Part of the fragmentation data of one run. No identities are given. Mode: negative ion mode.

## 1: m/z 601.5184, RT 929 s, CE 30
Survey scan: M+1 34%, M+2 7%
high, > 30 %: m/z 61.9872

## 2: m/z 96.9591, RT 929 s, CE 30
high, > 30 %: m/z 96.9591
low, ≤ 10 %: m/z 71.0280 / 79.9561

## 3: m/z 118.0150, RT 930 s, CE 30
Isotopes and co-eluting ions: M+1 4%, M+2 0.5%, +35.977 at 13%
high, > 30 %: m/z 66.0086 / 118.0152
low, ≤ 10 %: m/z 100.9250

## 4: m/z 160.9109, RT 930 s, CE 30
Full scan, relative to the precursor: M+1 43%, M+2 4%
high, > 30 %: m/z 104.9852 / 118.0150 / 132.9802 / 160.9110
mid, 10–30 %: m/z 66.0086 / 72.9953 / 88.9902 / 103.9884 / 116.9198 / 116.9854 / 131.9841 / 134.0457
low, ≤ 10 %: m/z 87.9934 / 90.0087 / 102.9875 / 115.9200 / 117.9180 / 130.9832

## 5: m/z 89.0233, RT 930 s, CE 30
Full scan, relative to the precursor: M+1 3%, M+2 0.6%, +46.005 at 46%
high, > 30 %: m/z 89.0234
low, ≤ 10 %: m/z 50.1489 / 51.7321 / 52.3432 / 64.7536 / 74.9757 / 79.2818

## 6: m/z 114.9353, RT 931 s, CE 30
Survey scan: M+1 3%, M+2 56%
high, > 30 %: m/z 114.9355
mid, 10–30 %: m/z 70.9978 / 86.9927 / 102.9879
low, ≤ 10 %: m/z 71.0491

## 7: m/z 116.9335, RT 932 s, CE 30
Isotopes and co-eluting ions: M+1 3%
high, > 30 %: m/z 66.0086 / 116.9341
mid, 10–30 %: m/z 104.9855
low, ≤ 10 %: m/z 59.0126 / 72.9954 / 73.0281 / 88.9903 / 90.0085 / 99.9250

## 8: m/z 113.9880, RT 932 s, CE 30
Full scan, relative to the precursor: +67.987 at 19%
high, > 30 %: m/z 86.9927 / 102.9877
mid, 10–30 %: m/z 70.9975 / 71.0490
low, ≤ 10 %: m/z 68.9944 / 69.9858 / 108.1247

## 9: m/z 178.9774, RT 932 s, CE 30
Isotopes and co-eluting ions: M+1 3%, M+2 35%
high, > 30 %: m/z 90.9971 / 134.9873
mid, 10–30 %: m/z 150.9534
low, ≤ 10 %: m/z 57.9745 / 114.9355 / 122.9583 / 178.9775

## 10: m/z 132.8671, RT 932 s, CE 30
high, > 30 %: m/z 132.8672
low, ≤ 10 %: m/z 65.0129 / 68.9947 / 89.9401 / 90.0089 / 98.9951 / 103.9889 / 104.9856 / 114.8789

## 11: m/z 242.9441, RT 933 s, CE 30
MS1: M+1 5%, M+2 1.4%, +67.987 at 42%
high, > 30 %: m/z 146.9606 / 174.9559
mid, 10–30 %: m/z 118.9655

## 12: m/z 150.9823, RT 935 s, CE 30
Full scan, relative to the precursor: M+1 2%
high, > 30 %: m/z 63.0020 / 106.9922
mid, 10–30 %: m/z 96.9878 / 106.9724 / 136.0161
low, ≤ 10 %: m/z 78.9770 / 94.9922 / 150.9816

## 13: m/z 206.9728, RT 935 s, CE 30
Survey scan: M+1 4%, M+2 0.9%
high, > 30 %: m/z 61.9871 / 118.9921 / 162.9825
mid, 10–30 %: m/z 75.0020 / 137.9170 / 206.9731
low, ≤ 10 %: m/z 103.9191 / 109.0508 / 123.9014 / 138.9121

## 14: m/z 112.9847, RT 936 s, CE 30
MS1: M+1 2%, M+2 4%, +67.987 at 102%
high, > 30 %: m/z 68.9945
mid, 10–30 %: m/z 84.9896
low, ≤ 10 %: m/z 57.9746 / 99.8713

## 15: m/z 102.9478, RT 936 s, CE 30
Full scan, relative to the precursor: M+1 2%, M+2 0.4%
high, > 30 %: m/z 87.9242
low, ≤ 10 %: m/z 59.0126 / 78.9990

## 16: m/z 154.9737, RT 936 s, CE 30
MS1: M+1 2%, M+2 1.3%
high, > 30 %: m/z 66.9933 / 110.9835
low, ≤ 10 %: m/z 57.9744 / 154.9736

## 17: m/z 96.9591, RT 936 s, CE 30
high, > 30 %: m/z 96.9591
low, ≤ 10 %: m/z 78.9580 / 79.9563

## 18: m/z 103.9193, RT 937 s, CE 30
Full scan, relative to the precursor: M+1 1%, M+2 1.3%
high, > 30 %: m/z 103.9192
low, ≤ 10 %: m/z 50.3384 / 52.4180 / 68.7273 / 71.0412 / 76.5224 / 87.9243

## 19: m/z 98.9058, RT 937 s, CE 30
high, > 30 %: m/z 98.9058
low, ≤ 10 %: m/z 59.0915 / 90.9949

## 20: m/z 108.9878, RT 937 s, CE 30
high, > 30 %: m/z 64.9977
mid, 10–30 %: m/z 96.9876
low, ≤ 10 %: m/z 78.9771 / 108.9880

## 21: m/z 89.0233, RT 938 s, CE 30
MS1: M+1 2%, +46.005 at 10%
high, > 30 %: m/z 89.0233
low, ≤ 10 %: m/z 57.5577 / 67.7699 / 71.0125 / 71.6665

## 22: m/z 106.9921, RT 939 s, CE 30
high, > 30 %: m/z 63.0020 / 94.9921
low, ≤ 10 %: m/z 60.9864 / 76.9812 / 106.9920

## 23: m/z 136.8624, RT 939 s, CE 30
high, > 30 %: m/z 92.9189 / 136.8621
mid, 10–30 %: m/z 92.9928
low, ≤ 10 %: m/z 87.9239 / 93.0335 / 93.0446 / 108.0209

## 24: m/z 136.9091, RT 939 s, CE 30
high, > 30 %: m/z 92.9190 / 92.9929
mid, 10–30 %: m/z 93.0337
low, ≤ 10 %: m/z 87.9241 / 93.0447 / 108.0208

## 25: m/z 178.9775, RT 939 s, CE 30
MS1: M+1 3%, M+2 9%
high, > 30 %: m/z 90.9971 / 134.9873
mid, 10–30 %: m/z 178.9778

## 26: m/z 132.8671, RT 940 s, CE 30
high, > 30 %: m/z 132.8671

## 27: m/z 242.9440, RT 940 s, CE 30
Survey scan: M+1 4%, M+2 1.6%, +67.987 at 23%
high, > 30 %: m/z 146.9606 / 174.9559
mid, 10–30 %: m/z 118.9654
low, ≤ 10 %: m/z 146.9379

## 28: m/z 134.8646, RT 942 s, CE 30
high, > 30 %: m/z 90.9971 / 134.8646
low, ≤ 10 %: m/z 94.9918

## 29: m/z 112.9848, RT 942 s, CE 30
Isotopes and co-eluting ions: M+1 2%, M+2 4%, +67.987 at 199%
high, > 30 %: m/z 68.9946
mid, 10–30 %: m/z 84.9896
low, ≤ 10 %: m/z 51.8946 / 96.1049

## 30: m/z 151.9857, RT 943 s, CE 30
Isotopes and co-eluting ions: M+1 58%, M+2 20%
high, > 30 %: m/z 64.9977 / 106.9921 / 108.9878
mid, 10–30 %: m/z 63.0020
low, ≤ 10 %: m/z 107.9956

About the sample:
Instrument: Thermo Q Exactive Orbitrap
Preparation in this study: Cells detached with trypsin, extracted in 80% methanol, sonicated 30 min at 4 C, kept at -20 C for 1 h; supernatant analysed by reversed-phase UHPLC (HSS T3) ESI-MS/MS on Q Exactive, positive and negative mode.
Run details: method: negative mode, reversed phase; run type: pooled QC; chromatography: Reversed phase; Acquity UPLC HSS T3 (150 x 2.1mm,1.8um); material: Cultured cells
Project: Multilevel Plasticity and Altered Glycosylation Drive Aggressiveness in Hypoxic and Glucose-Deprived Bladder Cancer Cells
